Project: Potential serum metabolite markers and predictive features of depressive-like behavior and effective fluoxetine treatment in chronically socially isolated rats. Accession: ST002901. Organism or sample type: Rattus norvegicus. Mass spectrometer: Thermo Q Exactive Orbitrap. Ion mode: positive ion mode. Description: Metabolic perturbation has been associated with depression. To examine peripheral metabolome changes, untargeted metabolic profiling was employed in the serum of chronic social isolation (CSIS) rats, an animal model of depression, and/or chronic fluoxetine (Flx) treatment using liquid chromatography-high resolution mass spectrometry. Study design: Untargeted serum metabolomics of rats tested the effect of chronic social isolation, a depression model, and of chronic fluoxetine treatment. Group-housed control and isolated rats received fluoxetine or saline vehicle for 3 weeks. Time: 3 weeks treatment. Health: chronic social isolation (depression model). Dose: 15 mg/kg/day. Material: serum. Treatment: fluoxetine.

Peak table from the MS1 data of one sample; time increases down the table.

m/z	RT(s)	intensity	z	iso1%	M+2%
144.0929	128	2.8e5	-	-	-
226.0649	128	2.7e5	-	-	-
172.0877	128	2.4e5	-	-	-
142.0228	128	2.3e5	-	-	-
178.0413	128	2.2e5	-	-	-
130.0773	128	2.2e5	-	-	-
285.0966	128	1.6e5	-	-	-
114.0102	128	1.5e5	-	-	-
284.3302	128	1.4e5	-	-	-
226.0617	128	1.3e5	-	-	-
116.0571	128	1.3e5	-	-	-
171.0796	128	1.2e5	-	-	-
226.0430	128	1.2e5	-	-	-
137.0143	128	1.1e5	-	-	-
141.0694	128	1.1e5	-	-	-
66.0338	128	9.9e4	-	-	-
170.0959	128	9.4e4	-	-	-
542.8217	128	9.4e4	-	-	-
138.0094	128	9.4e4	-	-	-
143.0724	128	8.7e4	-	-	-
223.0748	128	8.1e4	-	-	-
79.0414	128	7.8e4	-	-	-
124.0998	128	7.7e4	-	-	-
144.0885	128	7.5e4	-	-	-
114.0546	128	6.9e4	-	-	-
142.0648	128	6.6e4	-	-	-
542.8432	128	6.5e4	-	-	-
171.1036	128	5.9e4	-	-	-
545.2071	128	5.8e4	-	-	-
75.0218	128	5.6e4	-	-	-
91.0531	128	4.8e4	-	-	-
182.0089	128	4.7e4	-	-	-
164.0369	128	3.9e4	-	-	-
689.3903	132	7.7e5	-	-	-
534.1440	132	6.9e5	-	-	-
447.1581	132	3.2e5	-	-	-
125.0198	132	2.0e5	-	-	-
449.1549	132	1.6e5	-	-	-
224.1110	132	1.6e5	-	-	-
430.1244	132	1.5e5	-	-	-
128.0702	132	1.5e5	-	-	-
167.0384	132	1.4e5	-	-	-
142.0773	132	1.3e5	-	-	-
125.0097	132	1.1e5	-	-	-
89.0376	132	1.0e5	-	-	-
77.0375	132	7.9e4	-	-	-
149.0144	132	7.0e4	-	-	-
224.1338	132	6.9e4	-	-	-
60.0809	132	3.8e4	-	-	-
430.2935	135	1.7e5	-	-	-
67.0291	135	5.0e4	-	-	-
564.3568	138	2.1e5	-	-	-
226.1430	138	1.7e5	-	-	-
158.0960	138	6.8e4	-	-	-
185.0916	138	6.5e4	-	-	-
160.0965	141	4.7e5	-	-	-
141.1018	141	2.2e5	-	-	-
145.0968	141	1.2e5	-	-	-
220.0883	141	9.5e4	-	-	-
223.0518	141	8.6e4	-	-	-
110.0198	141	6.7e4	-	-	-
298.1277	141	5.6e4	-	-	-
189.0801	141	2.4e4	-	-	-
231.1333	145	1.1e6	-	-	-
104.1068	145	1.0e6	-	-	-
136.0615	145	7.0e5	-	-	-
88.0391	145	6.6e5	-	-	-
74.0963	145	4.9e5	1	5	-
130.0860	145	4.3e5	1	8	-
134.0809	145	3.9e5	-	-	-
130.1587	145	3.6e5	-	-	-
440.1936	145	3.2e5	-	-	-
86.0962	145	3.1e5	-	-	-
79.0289	145	3.1e5	-	-	-
84.0806	145	3.0e5	-	-	-
101.0788	145	2.6e5	-	-	-
125.0707	145	2.5e5	-	-	-
269.1488	145	2.2e5	-	-	-
102.1275	145	2.2e5	-	-	-
282.1189	145	2.1e5	-	-	-
206.1019	145	2.1e5	-	-	-
484.2199	145	2.0e5	-	-	-
182.9847	145	1.4e5	-	-	-
209.0914	145	1.2e5	-	-	-
116.1067	145	9.7e4	-	-	-
166.0859	145	9.4e4	-	-	-
172.0964	145	7.7e4	-	-	-
138.0911	145	7.4e4	-	-	-
141.1132	145	7.0e4	-	-	-
253.1157	145	6.7e4	-	-	-
111.0550	145	6.6e4	-	-	-
124.0391	145	6.5e4	-	-	-
188.0701	145	6.0e4	-	-	-
176.0373	145	5.7e4	-	-	-
108.0806	145	5.6e4	-	-	-
343.3389	145	5.5e4	-	-	-
118.1223	145	5.3e4	-	-	-
147.0914	145	5.2e4	-	-	-
322.1309	145	5.2e4	-	-	-
368.3513	145	5.1e4	-	-	-
